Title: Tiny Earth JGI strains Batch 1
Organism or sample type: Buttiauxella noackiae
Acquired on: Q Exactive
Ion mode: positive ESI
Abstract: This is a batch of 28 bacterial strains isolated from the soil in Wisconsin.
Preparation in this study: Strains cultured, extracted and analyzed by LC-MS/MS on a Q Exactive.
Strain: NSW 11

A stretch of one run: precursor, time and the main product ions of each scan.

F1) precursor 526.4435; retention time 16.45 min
{"masses": [57.072, 69.047, 69.072, 70.067, 71.088, 73.031, 73.067, 83.088, 85.104, 87.047, 89.062, 97.104, 105.073, 117.094, 121.068, 131.073, 133.089, 133.104, 151.028, 153.007, 153.043, 165.095, 167.023, 169.039, 171.018, 177.116, 185.034, 221.143, 229.007, 296.301, 311.133, 343.139, 359.179, 405.331, 487.372, 489.426], "heights": [40, 12, 6, 5, 40, 11, 6, 5, 28, 19, 100, 5, 6, 5, 8, 6, 67, 14, 6, 5, 6, 6, 10, 10, 9, 21, 11, 6, 7, 21, 12, 17, 5, 6, 4, 5]}

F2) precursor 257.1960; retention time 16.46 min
{"masses": [57.072, 67.056, 69.047, 69.072, 71.088, 77.008, 81.072, 83.088, 85.104, 89.062, 93.039, 95.018, 95.088, 97.104, 109.034, 109.104, 111.120, 121.104, 123.120, 133.089, 133.104, 135.120, 151.028, 151.100, 153.043, 167.023, 169.038, 177.116, 185.034, 195.127, 219.128, 235.123, 237.139, 238.140, 242.253, 253.134], "heights": [48, 9, 9, 24, 42, 13, 24, 26, 30, 36, 13, 20, 33, 24, 10, 22, 13, 9, 13, 26, 9, 10, 25, 11, 18, 38, 30, 11, 35, 10, 27, 23, 100, 14, 13, 15]}

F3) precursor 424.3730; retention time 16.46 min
{"masses": [57.072, 69.047, 69.072, 71.088, 73.031, 73.049, 73.067, 83.088, 85.104, 87.047, 89.062, 91.060, 95.088, 97.104, 105.073, 111.120, 117.094, 121.068, 131.074, 133.089, 133.104, 165.095, 169.039, 171.018, 177.116, 185.034, 197.016, 213.012, 214.991, 221.143, 229.007, 283.270, 296.301, 311.133, 343.139, 379.322], "heights": [46, 14, 7, 46, 8, 6, 6, 8, 32, 13, 100, 5, 5, 6, 5, 5, 5, 7, 5, 66, 10, 6, 6, 6, 24, 7, 5, 8, 7, 6, 21, 7, 8, 8, 9, 8]}

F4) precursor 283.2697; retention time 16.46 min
{"masses": [57.072, 67.056, 69.047, 69.072, 71.088, 77.008, 81.072, 83.088, 85.104, 89.062, 91.057, 93.039, 95.018, 95.088, 97.104, 109.034, 109.104, 111.120, 121.104, 123.120, 133.089, 135.032, 135.120, 151.027, 153.043, 167.023, 169.038, 177.116, 185.034, 195.127, 219.128, 235.123, 237.139, 238.140, 242.253, 253.134], "heights": [37, 8, 7, 17, 32, 12, 18, 18, 22, 33, 10, 15, 19, 22, 15, 9, 16, 8, 7, 9, 26, 10, 7, 34, 24, 51, 41, 11, 49, 8, 27, 25, 100, 14, 20, 16]}

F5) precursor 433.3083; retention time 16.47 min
{"masses": [57.072, 69.047, 69.072, 71.088, 73.031, 73.049, 73.067, 83.088, 85.104, 87.047, 89.062, 91.060, 97.104, 117.094, 121.068, 131.073, 133.089, 165.095, 169.039, 171.018, 177.116, 185.034, 209.053, 213.012, 214.991, 221.144, 229.007, 239.154, 283.270, 296.302, 311.133, 343.139, 379.323, 381.339, 399.317, 433.308], "heights": [47, 13, 6, 44, 7, 5, 5, 6, 33, 15, 100, 5, 6, 6, 8, 6, 67, 6, 7, 6, 23, 8, 5, 7, 8, 7, 20, 5, 7, 7, 7, 8, 10, 5, 7, 7]}

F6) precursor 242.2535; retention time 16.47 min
{"masses": [57.072, 67.056, 69.047, 69.072, 71.088, 77.008, 81.072, 83.088, 85.104, 89.062, 93.039, 95.018, 95.088, 97.104, 109.034, 109.104, 111.120, 121.104, 123.120, 133.089, 135.032, 135.120, 149.136, 151.027, 151.100, 153.043, 167.023, 169.038, 177.116, 185.034, 195.127, 219.128, 235.123, 237.139, 238.140, 242.253], "heights": [43, 8, 8, 21, 37, 11, 22, 24, 27, 29, 12, 16, 28, 21, 10, 21, 12, 9, 12, 24, 7, 10, 7, 20, 11, 13, 32, 26, 8, 29, 9, 27, 24, 100, 13, 31]}

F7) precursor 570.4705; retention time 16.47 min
{"masses": [57.072, 69.047, 69.072, 71.088, 73.031, 73.067, 83.088, 85.104, 87.047, 89.062, 90.066, 97.104, 105.073, 117.094, 121.068, 131.073, 133.089, 134.092, 151.028, 153.043, 165.095, 167.023, 169.039, 171.018, 175.101, 177.116, 185.034, 221.143, 229.007, 237.139, 242.253, 311.133, 343.139, 359.179, 405.331, 489.426], "heights": [35, 9, 5, 35, 6, 6, 4, 28, 19, 100, 4, 4, 5, 6, 8, 6, 66, 4, 5, 7, 4, 9, 11, 5, 4, 23, 13, 6, 8, 4, 4, 10, 16, 10, 6, 5]}

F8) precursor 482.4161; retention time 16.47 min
{"masses": [57.072, 69.047, 69.072, 71.088, 73.031, 73.067, 83.088, 85.104, 87.047, 89.062, 97.104, 117.094, 121.068, 131.073, 133.089, 151.028, 153.043, 165.095, 167.023, 169.039, 171.018, 177.116, 185.034, 197.016, 213.011, 214.991, 221.143, 229.007, 237.139, 281.112, 296.301, 311.133, 343.139, 405.331, 433.308, 443.344], "heights": [39, 11, 4, 40, 6, 5, 5, 28, 18, 100, 4, 6, 8, 6, 71, 5, 4, 5, 8, 9, 9, 26, 12, 5, 7, 9, 8, 22, 6, 5, 7, 11, 15, 6, 7, 7]}

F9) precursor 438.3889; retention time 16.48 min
{"masses": [57.072, 69.047, 69.072, 71.088, 73.031, 73.049, 73.067, 83.088, 85.104, 87.047, 89.062, 91.060, 97.104, 105.073, 111.120, 117.094, 121.068, 131.073, 133.089, 167.023, 169.039, 171.018, 177.116, 185.034, 209.053, 213.012, 214.991, 221.144, 229.007, 283.270, 311.133, 343.139, 379.322, 381.338, 399.317, 433.307], "heights": [45, 13, 5, 43, 6, 5, 5, 6, 30, 16, 100, 4, 5, 4, 4, 5, 7, 5, 70, 5, 7, 8, 25, 7, 5, 6, 6, 6, 18, 6, 7, 8, 9, 5, 4, 5]}

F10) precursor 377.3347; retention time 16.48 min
{"masses": [57.072, 58.067, 69.047, 69.072, 71.088, 77.008, 83.088, 85.104, 87.047, 89.062, 91.057, 93.039, 95.019, 95.088, 109.034, 133.089, 135.032, 151.028, 153.043, 167.023, 169.039, 171.018, 177.116, 185.034, 197.064, 219.128, 229.007, 235.123, 237.139, 238.141, 253.134, 303.223, 321.234, 322.236, 332.338, 343.139], "heights": [43, 12, 13, 10, 42, 20, 10, 31, 12, 81, 33, 38, 37, 11, 18, 65, 15, 55, 46, 83, 76, 11, 25, 96, 11, 20, 22, 19, 100, 14, 15, 32, 79, 19, 26, 12]}

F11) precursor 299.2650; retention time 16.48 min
{"masses": [57.072, 67.056, 69.047, 69.072, 71.088, 77.008, 81.072, 83.088, 85.104, 89.062, 91.057, 93.039, 95.018, 95.088, 97.104, 109.034, 109.104, 111.119, 123.120, 133.089, 135.032, 151.027, 153.043, 167.023, 169.038, 171.018, 177.116, 185.034, 219.128, 229.006, 235.123, 237.139, 238.140, 239.135, 253.134, 257.195], "heights": [32, 8, 6, 15, 30, 11, 16, 17, 21, 35, 14, 17, 18, 20, 13, 10, 14, 7, 8, 29, 10, 31, 30, 48, 54, 9, 11, 61, 18, 7, 18, 100, 13, 6, 13, 6]}

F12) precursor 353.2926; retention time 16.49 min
{"masses": [57.072, 58.067, 69.072, 71.088, 77.008, 81.072, 83.088, 85.104, 89.062, 91.057, 93.039, 95.018, 95.088, 109.034, 133.089, 135.032, 151.028, 153.007, 153.043, 167.023, 169.039, 171.018, 177.116, 185.034, 197.064, 219.128, 229.006, 235.123, 237.139, 238.140, 253.134, 303.223, 321.234, 322.236, 332.338, 343.139], "heights": [34, 9, 9, 33, 18, 10, 9, 24, 56, 25, 28, 31, 12, 14, 41, 15, 51, 10, 50, 84, 84, 12, 17, 100, 14, 21, 13, 18, 99, 11, 14, 32, 71, 14, 20, 10]}

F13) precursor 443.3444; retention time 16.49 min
{"masses": [57.072, 69.047, 69.072, 71.088, 73.031, 73.049, 73.067, 83.088, 85.104, 87.047, 89.062, 97.104, 117.094, 121.068, 131.073, 133.089, 165.095, 167.023, 169.039, 171.018, 177.116, 185.034, 209.053, 213.011, 214.991, 221.143, 229.007, 237.139, 283.269, 311.133, 343.139, 379.322, 399.316, 405.330, 433.307, 443.344], "heights": [41, 11, 5, 39, 5, 5, 5, 6, 29, 17, 100, 5, 6, 7, 6, 73, 6, 6, 7, 8, 29, 10, 6, 7, 7, 9, 20, 5, 6, 10, 15, 13, 7, 5, 8, 8]}

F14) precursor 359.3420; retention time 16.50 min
{"masses": [57.072, 58.067, 69.047, 71.088, 77.008, 81.072, 83.088, 85.104, 87.046, 89.062, 91.057, 93.039, 95.018, 95.088, 109.034, 133.089, 135.032, 151.027, 153.043, 167.023, 169.038, 177.116, 185.034, 197.064, 219.128, 229.006, 235.123, 237.139, 238.140, 240.274, 253.134, 303.223, 321.234, 322.236, 332.338, 343.139], "heights": [52, 20, 13, 48, 23, 14, 14, 34, 13, 95, 56, 46, 42, 17, 22, 73, 13, 51, 42, 76, 73, 30, 89, 55, 22, 23, 20, 100, 13, 17, 16, 35, 87, 19, 37, 18]}

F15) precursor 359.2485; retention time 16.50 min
{"masses": [57.072, 58.067, 69.047, 69.072, 71.088, 77.008, 81.072, 85.104, 87.047, 89.062, 91.057, 93.039, 95.018, 95.088, 109.034, 133.089, 151.028, 153.043, 167.023, 169.038, 177.116, 185.034, 197.064, 219.128, 229.006, 235.123, 237.139, 240.274, 253.134, 303.223, 321.234, 322.236, 332.338, 333.341, 343.139, 359.248], "heights": [58, 24, 15, 14, 55, 25, 16, 37, 15, 100, 65, 57, 43, 18, 23, 77, 43, 38, 70, 66, 32, 77, 58, 20, 20, 18, 90, 18, 13, 31, 74, 16, 55, 15, 26, 13]}

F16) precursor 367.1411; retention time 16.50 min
{"masses": [57.072, 58.067, 69.047, 71.088, 77.008, 81.072, 83.088, 85.104, 87.047, 89.062, 91.057, 93.039, 95.019, 95.088, 109.034, 133.089, 151.028, 153.043, 167.023, 169.039, 177.116, 185.034, 197.064, 219.128, 229.006, 235.123, 237.139, 240.274, 303.223, 321.234, 322.236, 332.338, 343.139, 359.248, 360.370, 367.141], "heights": [53, 22, 13, 49, 25, 14, 14, 36, 16, 100, 61, 64, 46, 15, 26, 80, 36, 34, 56, 58, 30, 72, 68, 15, 26, 15, 79, 18, 24, 60, 14, 46, 29, 16, 24, 29]}

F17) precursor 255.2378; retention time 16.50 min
{"masses": [57.072, 67.056, 69.072, 71.088, 77.008, 81.072, 83.088, 85.104, 89.062, 91.057, 93.039, 95.018, 95.088, 97.104, 107.088, 109.034, 109.104, 111.120, 121.104, 123.120, 133.089, 135.120, 149.136, 151.027, 151.100, 167.023, 169.038, 177.116, 185.034, 197.064, 219.128, 219.215, 235.123, 237.139, 237.226, 242.253], "heights": [94, 24, 66, 79, 25, 63, 70, 54, 65, 23, 37, 36, 82, 59, 21, 23, 61, 32, 29, 36, 56, 34, 27, 24, 22, 38, 32, 24, 37, 31, 25, 26, 26, 100, 22, 31]}

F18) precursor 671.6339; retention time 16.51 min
{"masses": [57.072, 69.047, 71.088, 73.031, 73.067, 75.028, 85.104, 87.047, 89.062, 90.066, 91.057, 95.019, 105.073, 117.094, 121.068, 131.074, 133.089, 153.043, 167.023, 169.039, 171.018, 177.116, 185.034, 221.144, 229.007, 305.254, 311.133, 343.139, 357.155, 359.179, 360.181, 405.331, 593.453, 611.466, 612.469, 625.482], "heights": [32, 9, 30, 7, 8, 4, 22, 20, 100, 5, 8, 4, 8, 7, 5, 5, 60, 5, 5, 8, 5, 19, 10, 5, 5, 5, 9, 21, 5, 21, 5, 5, 6, 29, 13, 6]}

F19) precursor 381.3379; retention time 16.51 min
{"masses": [57.072, 58.067, 69.047, 69.072, 71.088, 75.028, 77.008, 81.072, 83.088, 85.104, 87.047, 89.062, 91.057, 93.039, 95.019, 95.088, 109.034, 133.089, 151.028, 153.043, 167.023, 169.039, 177.116, 185.034, 197.064, 221.143, 229.007, 237.139, 240.274, 321.234, 332.338, 343.139, 359.248, 360.370, 367.141, 379.322], "heights": [49, 19, 12, 11, 45, 10, 19, 10, 9, 32, 13, 100, 51, 58, 32, 10, 20, 73, 16, 15, 26, 27, 28, 32, 38, 9, 20, 33, 12, 24, 27, 18, 9, 20, 15, 10]}

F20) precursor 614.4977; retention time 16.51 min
{"masses": [57.072, 69.047, 69.072, 70.067, 71.088, 73.031, 73.067, 80.057, 83.088, 85.104, 87.047, 89.062, 90.066, 91.057, 102.070, 105.073, 117.094, 121.068, 131.074, 133.089, 134.093, 167.023, 169.039, 175.101, 177.116, 185.034, 221.144, 311.133, 343.139, 344.142, 357.155, 359.179, 405.331, 593.452, 611.466, 612.469], "heights": [33, 7, 4, 4, 29, 7, 7, 3, 4, 20, 20, 100, 3, 4, 4, 8, 6, 5, 5, 56, 4, 5, 5, 3, 19, 6, 5, 7, 19, 4, 5, 13, 4, 4, 24, 10]}

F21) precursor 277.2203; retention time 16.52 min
{"masses": [55.056, 57.072, 67.056, 69.047, 69.072, 71.088, 77.008, 81.072, 83.088, 85.104, 89.062, 91.057, 93.039, 93.072, 95.019, 95.088, 97.104, 107.088, 109.034, 109.104, 111.120, 121.104, 123.120, 133.089, 135.120, 137.136, 149.136, 151.028, 151.100, 167.023, 169.039, 177.116, 185.034, 195.127, 237.139, 263.243], "heights": [22, 100, 28, 14, 65, 86, 27, 63, 68, 55, 87, 26, 49, 15, 42, 81, 57, 19, 24, 54, 27, 23, 31, 67, 25, 14, 18, 15, 18, 21, 18, 28, 22, 18, 36, 14]}

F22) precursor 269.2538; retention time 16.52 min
{"masses": [55.056, 57.072, 67.056, 69.072, 71.088, 77.008, 81.072, 83.088, 85.104, 89.062, 91.057, 93.039, 93.072, 95.018, 95.088, 97.104, 107.088, 109.034, 109.104, 111.120, 121.104, 123.120, 133.089, 135.120, 137.136, 149.136, 151.100, 167.023, 169.039, 177.116, 185.034, 195.127, 235.123, 237.139, 245.232, 263.243], "heights": [22, 100, 27, 67, 90, 28, 71, 71, 62, 97, 25, 43, 16, 43, 83, 64, 17, 29, 60, 29, 27, 34, 78, 30, 19, 23, 24, 22, 18, 34, 20, 23, 16, 47, 18, 19]}

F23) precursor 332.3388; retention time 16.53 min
{"masses": [57.072, 58.067, 69.047, 69.072, 71.088, 77.008, 81.072, 83.088, 85.104, 87.047, 89.062, 91.057, 93.039, 95.019, 95.088, 97.104, 109.034, 109.104, 111.120, 123.120, 133.089, 151.028, 153.043, 167.023, 169.039, 177.116, 185.034, 195.127, 221.143, 229.007, 235.123, 237.139, 240.274, 311.133, 321.234, 332.338], "heights": [61, 18, 13, 21, 55, 20, 23, 21, 39, 14, 100, 53, 47, 39, 25, 18, 23, 17, 12, 11, 79, 15, 13, 23, 26, 34, 29, 14, 12, 16, 10, 33, 16, 10, 25, 50]}

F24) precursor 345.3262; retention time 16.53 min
{"masses": [57.072, 58.067, 69.047, 69.072, 71.088, 75.028, 77.008, 81.072, 83.088, 85.104, 87.047, 89.062, 91.057, 93.039, 95.019, 95.088, 97.104, 109.034, 109.104, 133.089, 151.028, 153.043, 167.023, 169.039, 177.116, 185.034, 195.127, 221.143, 229.007, 237.139, 240.274, 321.234, 332.338, 333.342, 343.139, 345.326], "heights": [51, 17, 12, 14, 49, 8, 20, 14, 13, 34, 12, 100, 46, 45, 37, 17, 13, 20, 13, 75, 16, 15, 23, 24, 28, 29, 11, 10, 17, 30, 10, 22, 30, 9, 17, 14]}

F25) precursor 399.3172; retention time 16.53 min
{"masses": [57.072, 58.067, 69.047, 69.072, 71.088, 73.049, 75.028, 83.088, 85.104, 87.047, 89.062, 91.057, 93.039, 95.019, 95.088, 105.073, 109.034, 117.094, 133.089, 177.116, 195.127, 209.053, 214.991, 221.144, 229.007, 268.306, 311.133, 343.139, 355.290, 357.155, 359.248, 360.370, 361.374, 379.322, 381.339, 399.317], "heights": [43, 8, 9, 7, 38, 6, 6, 6, 27, 14, 100, 22, 40, 7, 6, 8, 11, 6, 68, 26, 7, 8, 6, 8, 19, 7, 6, 22, 7, 6, 12, 23, 6, 9, 7, 13]}

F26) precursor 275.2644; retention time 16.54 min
{"masses": [55.056, 57.072, 67.056, 69.072, 71.088, 77.008, 81.072, 83.088, 85.104, 89.062, 91.057, 93.039, 95.018, 95.088, 97.104, 105.073, 107.073, 107.088, 109.034, 109.104, 111.120, 121.104, 123.120, 133.089, 135.120, 149.136, 151.100, 167.023, 169.038, 177.116, 185.034, 195.127, 221.143, 229.006, 235.123, 237.139], "heights": [14, 85, 16, 42, 75, 20, 39, 44, 48, 100, 19, 30, 30, 51, 39, 11, 16, 11, 19, 36, 21, 16, 20, 66, 16, 13, 22, 16, 14, 27, 15, 17, 11, 11, 11, 29]}

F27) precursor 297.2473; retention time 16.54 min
{"masses": [55.056, 57.072, 58.067, 67.056, 69.047, 69.072, 71.088, 77.008, 81.072, 83.088, 85.104, 87.047, 89.062, 91.057, 93.039, 95.019, 95.088, 97.104, 105.073, 107.073, 109.034, 109.104, 111.120, 121.104, 123.120, 133.089, 135.120, 151.100, 153.043, 167.023, 169.039, 177.116, 185.034, 195.127, 237.139, 297.246], "heights": [11, 73, 9, 12, 9, 30, 62, 18, 29, 30, 42, 9, 100, 24, 35, 28, 33, 25, 9, 11, 16, 24, 13, 10, 13, 60, 9, 14, 9, 12, 14, 23, 15, 12, 22, 15]}

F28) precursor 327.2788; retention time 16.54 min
{"masses": [57.072, 58.067, 69.047, 69.072, 71.088, 77.008, 81.072, 83.088, 85.104, 87.047, 89.062, 91.057, 93.039, 95.019, 95.088, 97.104, 105.073, 109.034, 109.104, 111.120, 123.120, 133.089, 151.028, 151.100, 153.043, 167.023, 169.039, 177.116, 185.034, 195.127, 229.007, 237.139, 240.274, 296.301, 297.246, 321.234], "heights": [52, 12, 9, 16, 45, 15, 16, 15, 31, 8, 100, 35, 30, 26, 19, 14, 8, 14, 13, 8, 7, 57, 10, 11, 8, 13, 13, 21, 16, 12, 8, 19, 8, 11, 18, 16]}

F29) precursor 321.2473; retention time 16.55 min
{"masses": [57.072, 58.067, 67.056, 69.047, 69.072, 71.088, 77.008, 81.072, 83.088, 85.104, 87.047, 89.062, 91.057, 93.039, 95.019, 95.088, 97.104, 105.073, 107.073, 109.034, 109.104, 111.120, 123.120, 133.089, 151.028, 151.100, 153.043, 167.023, 169.039, 177.116, 185.034, 195.127, 229.007, 237.139, 296.301, 297.247], "heights": [53, 9, 7, 7, 14, 45, 13, 16, 13, 31, 7, 100, 25, 27, 23, 18, 13, 8, 6, 12, 13, 8, 8, 55, 8, 14, 7, 12, 12, 19, 14, 12, 7, 16, 12, 13]}

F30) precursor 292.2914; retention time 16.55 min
{"masses": [55.056, 57.072, 62.062, 67.056, 69.047, 69.072, 71.088, 77.008, 81.072, 83.088, 85.104, 87.047, 89.062, 91.057, 93.039, 95.018, 95.088, 97.104, 105.073, 107.073, 109.034, 109.104, 111.120, 121.104, 123.120, 133.089, 135.120, 151.027, 151.100, 167.023, 169.039, 177.116, 185.034, 195.127, 229.007, 237.139], "heights": [6, 51, 5, 7, 6, 17, 48, 11, 16, 19, 32, 5, 100, 14, 19, 17, 21, 17, 6, 11, 11, 15, 9, 6, 8, 47, 6, 5, 20, 8, 8, 17, 9, 15, 5, 14]}

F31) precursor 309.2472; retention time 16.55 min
{"masses": [57.072, 67.056, 69.047, 69.072, 71.088, 77.008, 81.072, 83.088, 85.104, 87.047, 89.062, 91.057, 93.039, 95.018, 95.088, 97.104, 105.073, 107.073, 109.034, 109.104, 111.120, 123.120, 133.089, 151.027, 151.100, 153.043, 167.023, 169.038, 177.116, 185.034, 195.127, 229.006, 237.139, 239.154, 296.301, 297.246], "heights": [47, 6, 5, 13, 42, 9, 13, 15, 30, 6, 100, 15, 20, 15, 16, 13, 6, 8, 10, 12, 8, 7, 51, 6, 18, 5, 9, 10, 17, 10, 14, 6, 15, 5, 15, 12]}

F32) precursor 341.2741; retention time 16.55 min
{"masses": [57.072, 58.067, 69.047, 69.072, 71.088, 77.008, 81.072, 83.088, 85.104, 87.047, 89.062, 91.057, 93.039, 95.018, 95.088, 97.104, 105.073, 109.034, 109.104, 133.089, 151.028, 151.100, 153.043, 167.023, 169.039, 177.116, 185.034, 195.127, 229.006, 237.139, 296.301, 297.246, 321.234, 325.280, 332.338, 341.273], "heights": [42, 7, 5, 7, 37, 9, 7, 8, 26, 6, 100, 20, 20, 16, 8, 8, 6, 8, 6, 54, 6, 11, 6, 10, 10, 17, 11, 12, 7, 11, 15, 6, 8, 11, 15, 17]}

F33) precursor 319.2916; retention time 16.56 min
{"masses": [57.072, 62.062, 69.072, 71.088, 73.067, 77.008, 81.072, 83.088, 85.104, 87.047, 89.062, 90.066, 91.057, 93.039, 95.018, 95.088, 97.104, 105.073, 107.073, 109.034, 109.104, 111.120, 133.089, 151.027, 151.100, 153.043, 167.023, 169.039, 177.116, 185.034, 195.127, 221.143, 229.006, 237.139, 239.154, 296.301], "heights": [39, 5, 8, 34, 4, 7, 7, 7, 24, 5, 100, 4, 9, 14, 11, 9, 7, 4, 4, 6, 6, 5, 49, 4, 14, 4, 6, 7, 14, 7, 10, 4, 4, 8, 4, 10]}

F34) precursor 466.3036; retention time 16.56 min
{"masses": [57.072, 62.062, 69.047, 69.072, 71.088, 73.067, 83.088, 85.104, 87.047, 89.062, 90.066, 97.104, 99.119, 105.073, 111.120, 117.094, 123.027, 133.089, 134.092, 167.023, 169.039, 171.018, 177.116, 185.034, 214.991, 221.143, 229.007, 239.154, 257.253, 325.281, 326.284, 343.139, 357.155, 429.328, 430.331, 443.344], "heights": [32, 5, 4, 4, 28, 6, 4, 20, 8, 100, 4, 4, 3, 7, 3, 5, 8, 58, 3, 3, 5, 4, 19, 6, 4, 5, 9, 3, 4, 18, 4, 8, 3, 16, 5, 4]}

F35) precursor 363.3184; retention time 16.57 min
{"masses": [57.072, 58.067, 62.062, 69.072, 71.088, 73.067, 77.008, 81.072, 83.088, 85.104, 87.047, 89.062, 90.066, 91.057, 93.039, 95.018, 95.088, 97.104, 105.073, 109.034, 133.089, 151.100, 167.023, 169.039, 177.116, 185.034, 195.127, 229.007, 237.139, 296.301, 321.234, 325.281, 332.338, 341.274, 343.139, 360.370], "heights": [33, 6, 5, 5, 30, 4, 6, 4, 5, 21, 6, 100, 4, 16, 19, 11, 5, 6, 4, 7, 53, 6, 6, 5, 16, 6, 9, 5, 7, 10, 5, 13, 8, 10, 7, 9]}

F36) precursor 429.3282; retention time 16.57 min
{"masses": [57.072, 62.062, 69.047, 69.072, 71.088, 73.067, 83.088, 85.104, 87.047, 89.062, 90.066, 97.104, 99.119, 105.073, 111.120, 117.094, 123.027, 133.089, 134.092, 171.018, 171.142, 177.116, 185.034, 195.127, 221.143, 229.007, 239.154, 257.253, 296.301, 325.281, 326.284, 343.139, 379.322, 385.301, 386.304, 429.328], "heights": [31, 6, 4, 4, 29, 5, 4, 22, 7, 100, 4, 4, 4, 6, 4, 5, 5, 57, 4, 3, 3, 18, 3, 3, 4, 6, 4, 4, 9, 13, 3, 6, 3, 13, 3, 17]}

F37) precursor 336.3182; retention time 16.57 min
{"masses": [57.072, 58.067, 62.062, 69.072, 71.088, 77.008, 81.072, 83.088, 85.104, 87.046, 89.062, 90.066, 91.057, 93.039, 95.018, 95.088, 97.104, 105.073, 109.034, 109.104, 133.089, 151.100, 153.043, 167.023, 169.038, 177.116, 185.034, 195.127, 229.006, 237.139, 239.154, 257.253, 296.301, 321.234, 325.280, 332.338], "heights": [33, 5, 5, 6, 31, 7, 6, 6, 23, 5, 100, 4, 13, 18, 12, 7, 8, 5, 7, 5, 55, 8, 4, 8, 7, 19, 9, 10, 5, 9, 5, 5, 11, 7, 13, 9]}

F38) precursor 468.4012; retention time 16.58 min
{"masses": [57.072, 69.047, 69.072, 71.088, 73.067, 83.088, 85.104, 87.047, 89.062, 90.066, 97.104, 99.119, 105.073, 117.094, 123.027, 131.073, 133.089, 134.092, 167.023, 169.039, 171.018, 177.116, 185.034, 214.991, 221.143, 229.007, 239.154, 257.253, 283.181, 325.281, 343.139, 357.154, 379.322, 429.328, 430.331, 433.307], "heights": [30, 4, 4, 28, 6, 4, 20, 10, 100, 4, 4, 3, 11, 6, 5, 3, 59, 4, 4, 5, 5, 18, 6, 4, 5, 10, 3, 4, 3, 11, 8, 4, 3, 15, 3, 3]}

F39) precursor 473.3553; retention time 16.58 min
{"masses": [57.072, 69.047, 69.072, 71.088, 73.067, 83.088, 85.104, 87.047, 89.062, 90.066, 97.104, 105.073, 111.120, 117.094, 123.027, 133.089, 134.092, 167.023, 169.039, 171.018, 177.116, 185.034, 214.991, 221.143, 229.007, 239.154, 257.253, 283.181, 325.281, 343.139, 357.155, 405.330, 429.328, 430.331, 443.344, 473.355], "heights": [30, 4, 3, 28, 6, 3, 20, 9, 100, 4, 4, 13, 3, 6, 5, 61, 4, 4, 5, 5, 21, 6, 3, 5, 9, 4, 5, 3, 10, 10, 4, 3, 17, 4, 5, 16]}

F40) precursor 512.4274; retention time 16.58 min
{"masses": [57.072, 69.047, 69.072, 71.088, 73.067, 83.088, 85.104, 87.047, 89.062, 90.066, 97.104, 105.073, 117.094, 123.027, 131.073, 133.089, 134.092, 151.028, 153.043, 167.023, 169.039, 171.018, 177.116, 185.034, 221.143, 237.139, 257.253, 283.181, 325.281, 343.139, 357.155, 405.331, 473.355, 474.359, 487.372, 489.426], "heights": [29, 4, 4, 27, 7, 3, 19, 12, 100, 4, 4, 20, 6, 6, 4, 60, 4, 4, 4, 7, 7, 5, 21, 9, 6, 4, 4, 3, 8, 15, 6, 4, 17, 4, 4, 6]}
